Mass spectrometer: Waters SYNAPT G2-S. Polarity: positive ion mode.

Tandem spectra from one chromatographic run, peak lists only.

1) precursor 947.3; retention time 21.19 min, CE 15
912.9;0.701, 897.3;0.559, 735.6;0.961, 727.0;0.844, 677.9;0.779, 648.7;0.675, 631.9;1.000, 598.0;0.520, 587.7;0.610, 549.0;0.545, 523.4;0.766, 504.0;0.532, 488.9;0.597, 475.3;0.610, 426.7;0.922, 303.1;0.532, 227.2;0.649, 93.5;0.532

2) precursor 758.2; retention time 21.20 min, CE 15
758.2;0.346, 504.1;0.109, 503.1;0.111, 429.1;0.156, 415.0;0.165, 356.1;0.093, 355.1;0.127, 342.0;0.092, 341.0;0.189, 327.0;0.136, 283.0;0.123, 282.0;0.344, 281.0;1.000, 267.0;0.248, 221.1;0.319, 207.0;0.135, 207.0;0.119, 147.1;0.300

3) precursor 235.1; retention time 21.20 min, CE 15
235.1;0.702, 217.0;0.438, 183.4;0.298, 179.1;0.246, 173.4;0.772, 165.0;0.351, 144.0;0.281, 138.9;1.000, 132.3;0.333, 131.7;0.263, 87.4;0.404

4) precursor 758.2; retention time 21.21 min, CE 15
758.2;0.298, 504.1;0.106, 503.1;0.154, 429.1;0.119, 415.0;0.071, 355.1;0.192, 343.0;0.094, 342.0;0.128, 341.0;0.315, 327.0;0.101, 283.0;0.139, 282.0;0.218, 281.0;1.000, 267.0;0.179, 221.1;0.242, 207.0;0.190, 147.1;0.080, 147.1;0.111

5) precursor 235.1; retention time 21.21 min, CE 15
221.2;0.450, 191.1;0.650, 176.0;0.375, 138.9;0.450, 125.1;1.000

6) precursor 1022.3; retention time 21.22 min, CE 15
939.2;0.631, 913.2;0.803, 886.8;0.655, 867.1;0.631, 822.7;0.860, 687.0;0.606, 544.4;0.877, 478.0;0.705, 457.8;0.893, 433.5;0.787, 378.5;1.000, 320.5;0.582, 320.3;0.631, 265.9;0.705, 265.3;0.738, 176.2;0.639, 170.5;0.590, 119.2;0.721

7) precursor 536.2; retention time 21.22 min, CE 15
530.7;0.089, 500.1;0.093, 481.3;0.070, 417.0;0.079, 415.0;0.123, 403.8;0.086, 341.0;0.067, 328.0;0.068, 327.0;0.192, 282.0;0.124, 281.0;1.000, 265.0;0.104, 265.0;0.114, 249.0;0.084, 221.1;0.133, 207.0;0.069, 148.1;0.059, 147.1;0.273

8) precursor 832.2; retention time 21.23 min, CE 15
832.2;0.367, 429.1;0.106, 357.1;0.165, 356.1;0.309, 355.1;1.000, 341.0;0.269, 327.0;0.125, 327.0;0.104, 282.0;0.132, 281.0;0.821, 268.0;0.141, 267.0;0.309, 223.1;0.131, 221.1;0.269, 207.0;0.163, 147.1;0.144, 147.1;0.110, 73.0;0.099

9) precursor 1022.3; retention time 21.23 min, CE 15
1022.3;0.338, 1017.6;0.423, 984.3;0.831, 935.3;0.662, 926.1;0.747, 834.2;0.394, 768.6;0.437, 741.7;0.662, 668.5;0.352, 603.7;0.394, 568.8;0.648, 559.8;0.423, 551.8;0.366, 527.8;0.563, 458.4;0.549, 387.9;1.000, 357.4;0.408, 283.3;0.408

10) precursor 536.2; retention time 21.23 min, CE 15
536.2;0.050, 503.1;0.050, 415.0;0.044, 390.6;0.050, 327.0;0.156, 327.0;0.061, 283.0;0.144, 282.0;0.239, 281.0;1.000, 267.0;0.093, 265.0;0.084, 249.0;0.050, 223.1;0.052, 221.1;0.066, 207.0;0.147, 148.1;0.046, 147.1;0.129, 147.1;0.208

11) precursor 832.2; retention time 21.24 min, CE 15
832.2;0.435, 768.5;0.089, 505.1;0.076, 430.1;0.093, 415.0;0.262, 401.0;0.173, 357.1;0.239, 356.1;0.326, 355.1;1.000, 341.0;0.288, 282.0;0.132, 281.0;0.735, 267.0;0.222, 221.1;0.519, 221.1;0.101, 207.0;0.171, 147.1;0.132, 73.0;0.094

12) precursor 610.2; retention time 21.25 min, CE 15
610.2;0.240, 610.2;0.079, 401.0;0.207, 357.1;0.096, 357.1;0.066, 356.1;0.088, 356.1;0.348, 355.1;1.000, 327.0;0.063, 282.0;0.083, 281.0;0.418, 269.0;0.068, 268.0;0.120, 267.0;0.548, 222.1;0.108, 221.1;0.410, 147.1;0.278, 81.4;0.099
